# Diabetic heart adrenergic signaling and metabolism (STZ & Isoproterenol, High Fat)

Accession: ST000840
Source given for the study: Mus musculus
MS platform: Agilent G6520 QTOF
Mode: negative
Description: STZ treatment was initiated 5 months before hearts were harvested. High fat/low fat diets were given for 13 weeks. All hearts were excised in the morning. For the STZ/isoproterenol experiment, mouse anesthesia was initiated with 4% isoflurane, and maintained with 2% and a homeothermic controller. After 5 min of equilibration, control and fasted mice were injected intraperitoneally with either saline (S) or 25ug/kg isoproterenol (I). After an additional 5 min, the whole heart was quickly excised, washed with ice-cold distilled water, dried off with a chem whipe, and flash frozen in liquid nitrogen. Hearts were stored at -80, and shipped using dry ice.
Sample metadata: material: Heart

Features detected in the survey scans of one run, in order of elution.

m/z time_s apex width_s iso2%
389.124 674 7.9e2 29 -
966.000 675 1.4e3 253 -
233.044 675 1.2e3 15 -
233.001 676 1.3e3 22 -
517.278 676 7.4e2 19 -
406.159 678 1.1e3 66 -
447.266 678 8.2e2 15 -
331.102 678 7.9e2 9 -
390.133 678 7.9e2 6 -
285.100 679 1.3e3 79 -
637.210 679 1.2e3 130 -
326.035 679 7.8e2 8 -
248.977 680 8.6e2 13 -
134.973 680 8.1e2 9 -
246.899 681 1.2e3 20 -
449.290 681 8.1e2 12 -
636.213 682 1.2e3 273 -
177.038 682 7.2e2 10 -
180.929 683 1.1e3 26 -
329.094 683 9.5e2 29 -
174.957 683 8.1e2 23 -
326.034 684 9.0e2 23 -
486.252 684 7.5e2 37 -
407.279 686 9.8e2 31 -
289.077 686 7.9e2 12 -
341.030 686 7.0e2 15 -
489.277 687 1.3e3 41 -
136.934 687 1.1e3 10 -
256.855 687 8.9e2 13 -
389.124 687 6.9e2 9 -
211.080 688 1.1e3 21 -
275.107 688 9.4e2 16 -
581.366 688 7.7e2 15 -
248.974 689 8.5e2 18 -
267.001 690 6.9e2 4 -
250.982 691 9.1e2 27 -
488.267 691 7.2e2 8 -
449.294 691 6.9e2 4 -
431.177 691 6.9e2 36 -
101.025 692 1.2e3 20 -
288.069 692 8.3e2 24 -
219.847 692 7.1e2 14 -
267.005 693 8.0e2 9 -
331.269 693 7.9e2 42 -
177.041 693 6.9e2 9 -
199.806 694 1.3e3 174 -
444.236 694 8.1e2 6 -
473.279 696 8.3e2 15 -
529.290 696 8.2e2 7 -
145.020 697 6.9e2 7 -
472.252 698 1.1e3 9 -
257.821 698 7.7e2 23 -
256.853 698 7.0e2 29 -
503.278 699 1.1e3 23 -
211.077 699 1.0e3 10 -
449.288 699 1.0e3 16 -
367.243 701 9.1e2 75 -
304.066 701 7.0e2 40 -
486.251 703 8.6e2 21 -
521.111 704 8.7e2 86 -
444.136 704 8.5e2 16 -
134.974 704 7.4e2 18 -
288.909 705 1.2e3 32 -
331.101 705 1.1e3 18 -
258.924 705 1.0e3 13 -
515.281 706 1.2e3 57 -
432.266 706 8.3e2 23 -
390.131 706 7.6e2 23 -
346.100 706 7.0e2 15 -
473.269 707 9.8e2 27 -
261.126 707 7.5e2 37 -
388.134 708 1.5e3 59 -
193.054 708 8.0e2 13 -
431.181 709 7.6e2 7 -
317.099 710 1.1e3 34 -
517.270 710 8.9e2 7 -
174.957 710 7.6e2 10 -
329.095 711 1.5e3 81 -
472.248 711 1.2e3 18 -
446.243 711 8.1e2 7 -
219.846 711 7.8e2 49 -
617.347 711 7.7e2 21 -
389.132 711 7.4e2 6 -
661.375 711 7.2e2 24 -
195.812 712 1.8e3 184 -
463.275 713 8.2e2 23 -
432.258 713 7.2e2 7 -
461.272 715 1.3e3 5 -
529.289 715 9.9e2 11 -
291.100 715 9.2e2 29 -
519.112 716 1.5e3 74 -
233.928 716 1.0e3 9 -
449.286 716 8.8e2 11 -
223.049 716 7.1e2 12 -
250.983 717 9.5e2 7 -
246.897 717 7.3e2 24 -
257.821 717 6.9e2 15 -
276.051 718 1.5e3 60 -
326.032 718 1.2e3 75 -
416.271 718 8.1e2 31 -
297.822 719 9.9e2 10 -
255.823 719 7.6e2 41 -
162.840 720 1.3e3 159 -
232.999 720 1.2e3 29 -
513.292 720 1.0e3 64 -
442.137 721 1.6e3 30 -
248.047 721 9.9e2 58 -
663.354 721 6.9e2 18 -
211.077 722 1.1e3 10 -
138.940 722 7.5e2 14 -
341.031 722 7.4e2 45 -
431.178 722 7.0e2 33 -
638.213 722 7.0e2 35 -
444.134 723 7.8e2 33 -
331.106 724 1.1e3 44 -
316.064 724 1.1e3 63 -
134.971 724 7.2e2 21 -
223.045 725 1.1e3 15 -
329.093 725 1.1e3 19 -
165.040 725 8.7e2 11 -
402.140 726 1.0e3 40 -
250.981 726 9.9e2 10 -
304.065 726 8.2e2 62 -
221.846 726 7.5e2 7 -
317.096 727 1.1e3 72 -
501.266 729 1.3e3 78 -
488.276 729 1.0e3 33 -
259.983 729 7.3e2 42 -
339.036 730 1.5e3 118 -
372.135 730 7.3e2 64 -
406.159 730 7.0e2 41 -
331.102 731 1.4e3 61 -
446.249 731 8.3e2 6 -
475.296 731 8.1e2 14 -
502.257 731 7.7e2 40 -
404.231 731 7.3e2 12 -
444.245 732 9.2e2 18 -
432.263 732 8.7e2 26 -
146.027 732 8.1e2 8 -
196.904 732 8.1e2 59 -
232.998 733 1.3e3 19 -
959.979 733 1.3e3 27 -
460.241 733 7.1e2 13 -
177.036 734 9.8e2 5 -
288.070 734 9.1e2 35 -
402.137 734 7.7e2 10 -
390.128 734 7.2e2 14 -
248.044 735 8.9e2 15 -
505.266 735 7.3e2 16 -
196.995 736 7.4e2 17 -
520.117 736 6.9e2 41 -
531.289 736 6.9e2 15 -
489.281 737 1.6e3 43 -
389.127 737 9.4e2 30 -
527.275 737 7.2e2 5 -
515.284 738 1.6e3 51 -
176.983 738 1.3e3 61 -
112.018 738 9.4e2 6 -
389.120 738 8.1e2 7 -
471.259 739 8.4e2 29 -
374.137 739 6.9e2 8 -
388.135 740 1.5e3 82 -
248.975 740 1.1e3 132 -
289.070 740 9.2e2 14 -
663.354 740 7.5e2 14 -
177.038 740 7.3e2 5 -
316.063 741 9.5e2 7 -
421.229 741 8.3e2 9 -
462.273 741 7.2e2 11 -
198.960 742 8.4e2 12 -
146.029 742 7.5e2 26 -
174.060 743 1.4e3 207 -
297.083 743 9.1e2 19 -
517.272 743 8.6e2 9 -
263.008 743 8.2e2 33 -
415.176 743 7.3e2 49 -
276.051 744 1.6e3 82 -
472.251 744 1.2e3 96 -
513.294 744 9.4e2 33 -
346.097 744 9.1e2 15 -
208.071 744 7.5e2 11 -
261.128 744 7.0e2 29 -
389.133 744 6.9e2 8 -
444.238 745 9.0e2 25 -
195.906 745 8.2e2 31 -
617.347 745 8.0e2 14 -
435.282 745 7.1e2 7 -
445.218 745 6.8e2 6 -
219.844 746 8.2e2 10 -
371.121 746 7.5e2 18 -
390.128 746 7.4e2 60 -
233.046 747 1.0e3 36 -
168.837 747 8.7e2 57 -
519.113 748 1.5e3 112 -
176.986 748 9.9e2 9 -
661.366 748 7.6e2 19 -
253.015 748 7.5e2 9 -
390.134 748 7.5e2 11 -
275.108 748 7.3e2 12 -
367.240 748 7.1e2 5 -
232.994 749 1.2e3 21 -
116.930 749 8.1e2 71 -
292.893 749 8.1e2 34 -
219.849 749 8.0e2 11 -
442.141 750 1.5e3 7 -
211.080 751 1.0e3 33 -
120.039 751 7.7e2 63 -
663.346 751 7.1e2 10 -
347.092 752 1.6e3 106 -
531.294 752 7.7e2 11 -
636.217 752 7.0e2 13 -
491.269 752 6.9e2 14 -
283.263 754 1.0e3 9 -
138.942 754 9.0e2 66 -
959.971 755 1.1e3 9 -
390.254 755 8.7e2 6 -
214.916 755 7.8e2 39 -
285.103 755 7.3e2 5 -
699.381 755 7.3e2 23 -
177.037 756 8.8e2 9 -
607.380 756 8.4e2 38 -
389.122 756 7.2e2 26 -
446.240 756 7.1e2 8 -
427.132 757 9.9e2 12 -
268.905 757 8.4e2 7 -
435.282 758 1.0e3 25 -
434.293 758 8.9e2 37 -
828.990 758 8.5e2 41 -
503.275 759 1.5e3 71 -
448.274 759 7.6e2 12 -
176.898 760 9.8e2 27 -
711.943 760 7.8e2 40 -
259.979 760 6.9e2 13 -
581.368 761 1.2e3 67 -
671.338 761 7.9e2 15 -
198.959 761 7.9e2 7 -
219.846 761 7.9e2 57 -
416.269 762 1.1e3 42 -
287.911 762 8.4e2 17 -
146.032 762 8.2e2 11 -
459.306 762 6.9e2 21 -
673.356 763 7.9e2 6 -
459.295 764 9.0e2 8 -
636.212 764 8.1e2 25 -
432.261 764 7.9e2 7 -
331.268 764 7.8e2 39 -
444.242 764 7.7e2 9 -
188.940 765 8.9e2 14 -
289.071 765 8.5e2 13 -
390.253 765 8.3e2 12 -
289.065 766 1.1e3 13 -
275.102 766 8.7e2 6 -
346.094 766 7.0e2 25 -
444.141 766 6.9e2 11 -
248.044 767 8.7e2 14 -
332.103 767 6.9e2 8 -
174.957 768 1.1e3 56 -
416.267 768 1.1e3 8 -
195.909 769 8.0e2 18 -
263.008 769 7.0e2 14 -
473.281 770 1.1e3 18 -
617.347 770 9.4e2 16 -
404.235 770 8.3e2 18 -
288.071 770 7.6e2 21 -
223.047 771 1.4e3 14 -
470.260 771 1.2e3 7 -
156.949 771 9.0e2 42 -
341.034 771 7.3e2 20 -
691.978 772 8.5e2 70 -
250.986 773 9.3e2 10 -
475.290 773 7.7e2 13 -
491.262 774 9.8e2 8 -
327.028 775 1.7e3 8 -
529.289 775 1.3e3 96 -
617.352 775 8.2e2 11 -
432.267 776 1.1e3 19 -
434.298 776 1.1e3 19 -
271.102 776 8.8e2 24 -
177.035 776 7.4e2 6 -
172.832 777 1.4e3 75 -
442.137 778 1.4e3 64 -
233.042 779 1.0e3 7 -
275.106 779 9.4e2 16 -
188.939 779 8.0e2 15 -
471.267 779 7.6e2 14 -
691.974 780 8.6e2 17 -
675.370 780 7.0e2 7 -
209.935 781 8.5e2 55 -
195.907 782 9.2e2 34 -
459.307 782 8.4e2 4 -
331.106 782 8.2e2 10 -
521.115 782 7.6e2 20 -
297.824 783 7.7e2 52 -
336.898 783 7.5e2 26 -
490.291 783 7.2e2 10 -
502.262 784 8.6e2 48 -
257.822 784 7.6e2 16 -
517.276 786 1.1e3 39 -
391.276 786 9.0e2 6 -
389.120 786 8.6e2 8 -
423.275 786 6.9e2 46 -
272.885 788 1.4e3 43 -
339.036 789 1.4e3 62 -
499.281 789 6.9e2 36 -
727.361 789 6.9e2 97 -
160.843 790 1.6e3 194 -
331.105 790 8.0e2 5 -
432.258 791 7.6e2 8 -
255.823 792 1.0e3 116 -
289.068 792 9.1e2 38 -
389.127 792 8.1e2 34 -
176.897 793 1.2e3 13 -
421.229 793 8.8e2 27 -
155.948 793 7.2e2 74 -
278.155 794 7.0e2 29 -
517.283 795 9.5e2 19 -
174.957 796 1.6e3 76 -
116.964 796 1.5e3 42 -
253.016 796 1.1e3 18 -
473.275 796 1.1e3 10 -
132.869 797 1.2e3 147 -
275.108 797 1.1e3 27 -
285.097 797 9.8e2 39 -
391.277 797 7.9e2 6 -
446.253 797 7.1e2 9 -
317.099 798 9.2e2 21 -
138.943 798 9.2e2 11 -
310.904 799 7.8e2 39 -
505.276 799 7.7e2 10 -
331.103 799 7.2e2 13 -
521.110 799 7.2e2 23 -
388.136 800 1.2e3 30 -
617.349 800 9.7e2 24 -
462.273 800 8.9e2 47 -
402.141 800 7.8e2 8 -
475.295 801 8.6e2 32 -
607.376 801 7.4e2 5 -
390.255 802 1.3e3 22 -
327.025 803 1.7e3 53 -
637.354 803 8.2e2 73 -
310.899 803 7.7e2 8 -
432.264 804 8.8e2 47 -
248.046 804 8.4e2 32 -
316.064 804 7.1e2 37 -
405.157 805 1.6e3 25 -
448.274 805 7.7e2 7 -
446.242 805 7.5e2 24 -
176.983 806 9.0e2 32 -
250.983 807 1.2e3 103 -
504.292 807 7.8e2 24 -
530.310 807 7.3e2 10 -
168.837 808 7.1e2 48 -
263.007 809 9.9e2 9 -
490.288 809 9.0e2 21 -
253.012 809 8.5e2 8 -
617.349 810 1.0e3 25 -
486.253 810 8.9e2 55 -
607.382 810 8.9e2 18 -
502.261 810 7.3e2 23 -
336.896 810 7.3e2 7 -
402.135 810 6.9e2 12 -
250.984 811 1.2e3 18 -
176.896 811 1.0e3 12 -
233.042 811 8.6e2 6 -
531.287 811 7.5e2 21 -
217.100 811 7.0e2 9 -
161.843 812 1.7e3 99 -
434.300 812 1.4e3 14 -
459.307 812 1.2e3 17 -
276.053 812 1.1e3 24 -
271.100 812 9.5e2 43 -
444.243 814 1.0e3 33 -
257.922 814 7.4e2 8 -
274.883 814 6.9e2 14 -
443.134 815 1.5e3 38 -
529.291 815 1.0e3 29 -
257.822 815 8.2e2 19 -
288.068 815 7.9e2 16 -
488.279 816 1.5e3 55 -
170.834 816 1.4e3 172 -
331.101 816 8.3e2 36 -
209.934 817 9.5e2 41 -
505.273 817 8.5e2 6 -
312.906 817 7.5e2 13 -
159.846 818 1.6e3 74 -
444.237 818 8.9e2 6 -
431.178 818 7.8e2 23 -
530.314 818 7.5e2 18 -
341.034 819 7.8e2 59 -
310.907 819 7.5e2 16 -
663.356 819 7.2e2 42 -
329.092 819 7.2e2 17 -
268.902 820 1.0e3 53 -
233.044 820 1.0e3 6 -
448.270 820 7.8e2 18 -
318.147 820 7.7e2 28 -
462.272 821 1.0e3 46 -
195.034 821 8.5e2 40 -
346.092 821 8.0e2 33 -
671.339 821 7.5e2 67 -
